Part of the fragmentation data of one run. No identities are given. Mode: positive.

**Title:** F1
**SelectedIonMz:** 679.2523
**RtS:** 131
m/z | intensité
----- | -----
337.1042 | 562
338.1053 | 93
339.1118 | 27
365.1352 | 999
366.1381 | 228
367.1378 | 28

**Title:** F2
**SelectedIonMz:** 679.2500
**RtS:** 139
m/z | intensité
----- | -----
185.0800 | 65
337.1043 | 615
338.1075 | 72
365.1350 | 999
366.1392 | 228
367.1374 | 27

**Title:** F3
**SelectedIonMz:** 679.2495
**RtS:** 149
m/z | intensité
----- | -----
337.1042 | 487
338.1100 | 108
339.1071 | 21
365.1345 | 999
366.1378 | 232
367.1452 | 24

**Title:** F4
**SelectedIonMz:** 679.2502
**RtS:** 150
m/z | intensité
----- | -----
337.1036 | 504
338.1079 | 102
339.1098 | 21
365.1352 | 999
366.1388 | 252
367.1401 | 28

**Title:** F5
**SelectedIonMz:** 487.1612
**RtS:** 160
m/z | intensité
----- | -----
102.0910 | 54
138.0912 | 240
156.1013 | 49
209.0776 | 388
210.0771 | 39
241.1385 | 35
243.0504 | 28
267.1178 | 32
281.1403 | 54
299.1442 | 29
301.0721 | 999
302.0744 | 123
303.0716 | 43
389.1463 | 128
390.1520 | 42
391.1457 | 60
407.1577 | 70
485.3545 | 50

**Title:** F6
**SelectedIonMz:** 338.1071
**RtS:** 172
m/z | intensité
----- | -----
85.0302 | 907
86.0950 | 129
105.0704 | 587
119.0483 | 130
119.0877 | 127
133.0638 | 999
144.1013 | 246
151.0749 | 129
161.0608 | 134
171.0502 | 122
179.0683 | 141
181.0521 | 186
235.0938 | 267
241.0965 | 174
262.1071 | 119
274.1091 | 134
281.1058 | 127
338.1080 | 432

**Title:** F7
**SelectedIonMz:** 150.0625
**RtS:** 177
m/z | intensité
----- | -----
77.0399 | 160
91.0550 | 40
95.0498 | 353
105.0348 | 999
106.0409 | 93
107.0478 | 31
121.0630 | 25
143.0009 | 28

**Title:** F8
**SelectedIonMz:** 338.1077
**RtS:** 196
m/z | intensité
----- | -----
93.0709 | 357
98.9768 | 414
109.0652 | 234
116.0713 | 260
132.0800 | 268
147.1154 | 280
151.0374 | 405
167.0697 | 676
178.0855 | 442
181.0499 | 311
187.0740 | 285
189.0012 | 243
233.0711 | 305
249.1096 | 696
250.1168 | 268
289.0984 | 237
336.1859 | 274
338.1084 | 999

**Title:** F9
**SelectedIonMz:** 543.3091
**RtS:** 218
m/z | intensité
----- | -----
84.0817 | 48
130.0859 | 359
131.0890 | 26
147.1133 | 27
382.3103 | 79
383.3145 | 21
427.3318 | 27
445.3421 | 999
446.3452 | 317
447.3480 | 48
463.3520 | 106
464.3553 | 38
543.3092 | 404

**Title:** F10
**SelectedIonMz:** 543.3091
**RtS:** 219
m/z | intensité
----- | -----
84.0810 | 48
130.0860 | 343
131.0884 | 23
147.1131 | 35
316.2637 | 20
337.1042 | 24
382.3092 | 73
383.3128 | 24
427.3344 | 20
445.2719 | 33
445.3423 | 999
446.3461 | 318
447.3477 | 48
463.3523 | 100
464.3553 | 31
543.3092 | 349

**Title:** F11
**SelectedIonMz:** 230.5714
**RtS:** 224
m/z | intensité
----- | -----
77.0402 | 41
95.0502 | 120
105.0338 | 999
106.0339 | 74
133.0988 | 29
149.0601 | 626
150.0611 | 62
160.9905 | 67
163.0249 | 62
179.0009 | 190
197.0117 | 199
198.0175 | 43
215.0232 | 504
216.0235 | 49

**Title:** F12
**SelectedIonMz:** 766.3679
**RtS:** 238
m/z | intensité
----- | -----
96.0431 | 21
126.0549 | 112
138.0548 | 999
139.0576 | 89
144.0653 | 62
168.0651 | 947
169.0679 | 100
186.0757 | 304
204.0862 | 705
205.0905 | 66
222.0978 | 60
285.2567 | 129
366.1393 | 762
367.1423 | 126
368.1435 | 28
384.1507 | 26
519.1987 | 24

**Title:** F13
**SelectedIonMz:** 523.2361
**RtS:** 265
m/z | intensité
----- | -----
121.1010 | 39
133.1026 | 37
145.1018 | 37
151.0742 | 25
157.1009 | 32
159.1177 | 44
169.0503 | 49
170.0554 | 32
211.1462 | 26
337.2541 | 51
355.2619 | 47
425.2682 | 999
426.2722 | 321
427.2782 | 48
443.2792 | 304
444.2833 | 108
521.2871 | 34
523.2353 | 352

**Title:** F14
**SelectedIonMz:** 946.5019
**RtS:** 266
m/z | intensité
----- | -----
337.2520 | 154
338.2552 | 43
352.1613 | 21
355.2629 | 23
395.2940 | 32
462.2668 | 999
463.2703 | 304
464.2707 | 79
480.2776 | 412
481.2814 | 134
482.2799 | 26
496.2704 | 21
498.2896 | 222
499.2896 | 72
516.2972 | 86
517.2986 | 28
622.0260 | 28

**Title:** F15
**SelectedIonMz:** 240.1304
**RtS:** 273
m/z | intensité
----- | -----
77.0399 | 34
95.0496 | 50
105.0339 | 999
106.0372 | 101
163.0750 | 240
164.0797 | 25

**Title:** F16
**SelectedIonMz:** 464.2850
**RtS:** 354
m/z | intensité
----- | -----
86.0974 | 40
104.1075 | 267
124.9996 | 70
126.0223 | 44
147.1174 | 22
161.1328 | 22
184.0735 | 999
185.0777 | 30
201.1627 | 22
208.0623 | 25
258.1100 | 27
285.2414 | 54
450.3002 | 30

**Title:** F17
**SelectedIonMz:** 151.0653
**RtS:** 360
m/z | intensité
----- | -----
77.0399 | 255
78.0430 | 29
95.0498 | 329
96.0530 | 36
105.0355 | 999
106.0385 | 171
149.0600 | 168

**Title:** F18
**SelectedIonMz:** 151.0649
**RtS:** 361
m/z | intensité
----- | -----
77.0400 | 265
78.0432 | 29
95.0499 | 326
96.0532 | 38
105.0358 | 999
106.0387 | 168
149.0597 | 166

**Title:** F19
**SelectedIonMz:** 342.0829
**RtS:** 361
m/z | intensité
----- | -----
77.0391 | 37
95.0504 | 60
105.0341 | 999
106.0377 | 77
149.0596 | 600
150.0631 | 67
150.9847 | 158
163.0748 | 141
168.9941 | 80
176.9975 | 40
194.9742 | 47
195.0106 | 104
212.9842 | 180
220.9900 | 39
230.9973 | 45
239.0002 | 144
265.0135 | 37
283.0275 | 201

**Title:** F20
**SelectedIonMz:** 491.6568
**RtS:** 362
m/z | intensité
----- | -----
105.0338 | 404
106.0375 | 35
149.0599 | 619
150.0635 | 65
179.0013 | 36
184.0734 | 91
197.0126 | 66
215.0227 | 112
267.0540 | 69
285.0644 | 89
334.0969 | 999
335.0993 | 127
345.0652 | 37
371.0808 | 126
372.0853 | 29
389.0915 | 90
475.1073 | 278
476.1110 | 82

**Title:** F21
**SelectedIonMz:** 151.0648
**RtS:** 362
m/z | intensité
----- | -----
77.0400 | 265
78.0434 | 30
95.0497 | 317
96.0531 | 34
105.0358 | 999
106.0384 | 154
149.0597 | 164

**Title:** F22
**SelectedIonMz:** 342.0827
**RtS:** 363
m/z | intensité
----- | -----
77.0408 | 29
95.0500 | 50
105.0340 | 999
106.0378 | 80
149.0598 | 566
150.0622 | 35
150.9839 | 140
163.0755 | 185
168.9944 | 81
194.9745 | 55
195.0098 | 96
212.9841 | 153
220.9883 | 41
230.9961 | 46
239.0000 | 185
257.0094 | 62
265.0089 | 36
283.0264 | 176

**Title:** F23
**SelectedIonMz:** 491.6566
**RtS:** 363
m/z | intensité
----- | -----
105.0340 | 381
106.0374 | 35
149.0599 | 606
150.0634 | 67
179.0014 | 39
184.0733 | 75
197.0119 | 71
215.0224 | 105
267.0544 | 61
285.0644 | 88
334.0970 | 999
335.1000 | 123
345.0652 | 31
371.0807 | 120
372.0850 | 25
389.0924 | 87
475.1077 | 282
476.1111 | 81

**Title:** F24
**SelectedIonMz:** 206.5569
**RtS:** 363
m/z | intensité
----- | -----
77.0385 | 87
95.0509 | 231
105.0343 | 999
106.0391 | 134
150.9836 | 96
160.9910 | 210
179.0019 | 541
197.0130 | 738
198.0128 | 100

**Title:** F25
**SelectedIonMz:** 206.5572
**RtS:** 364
m/z | intensité
----- | -----
77.0400 | 190
95.0489 | 229
96.0538 | 56
105.0359 | 999
150.9848 | 79
160.9919 | 142
168.9948 | 138
179.0020 | 315
197.0132 | 770
199.0447 | 52

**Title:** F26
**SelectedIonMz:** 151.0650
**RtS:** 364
m/z | intensité
----- | -----
77.0400 | 238
78.0437 | 33
95.0498 | 319
96.0532 | 42
105.0357 | 999
106.0386 | 169
149.0597 | 160

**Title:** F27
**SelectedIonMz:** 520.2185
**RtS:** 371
m/z | intensité
----- | -----
99.0460 | 27
105.0340 | 107
149.0598 | 999
150.0631 | 120
184.0733 | 310
193.0854 | 88
333.0954 | 26
337.1293 | 48
517.3079 | 24

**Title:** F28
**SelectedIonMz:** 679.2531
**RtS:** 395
m/z | intensité
----- | -----
333.2042 | 21
335.2182 | 22
337.1052 | 999
338.1086 | 225
339.1111 | 24
365.1364 | 688
366.1398 | 148
367.1445 | 25

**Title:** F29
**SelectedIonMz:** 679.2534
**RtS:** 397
m/z | intensité
----- | -----
333.2030 | 23
335.2188 | 35
337.1051 | 999
338.1082 | 205
339.1108 | 23
365.1368 | 590
366.1396 | 127

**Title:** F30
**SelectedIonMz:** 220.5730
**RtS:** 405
m/z | intensité
----- | -----
77.0367 | 52
95.0501 | 150
105.0347 | 908
106.0371 | 126
117.0023 | 43
150.9849 | 154
160.9889 | 132
163.0797 | 57
168.9963 | 63
169.9960 | 42
179.0019 | 481
180.0102 | 45
197.0119 | 698
212.9870 | 61
215.0221 | 999

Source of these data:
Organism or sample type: Homo sapiens
Instrument: maXis
Preparation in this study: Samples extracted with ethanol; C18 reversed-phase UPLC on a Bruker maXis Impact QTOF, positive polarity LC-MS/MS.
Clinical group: healthy late preterm infant
Material: feces
Method: C18 RP-UPLC maXis Impact positive mode
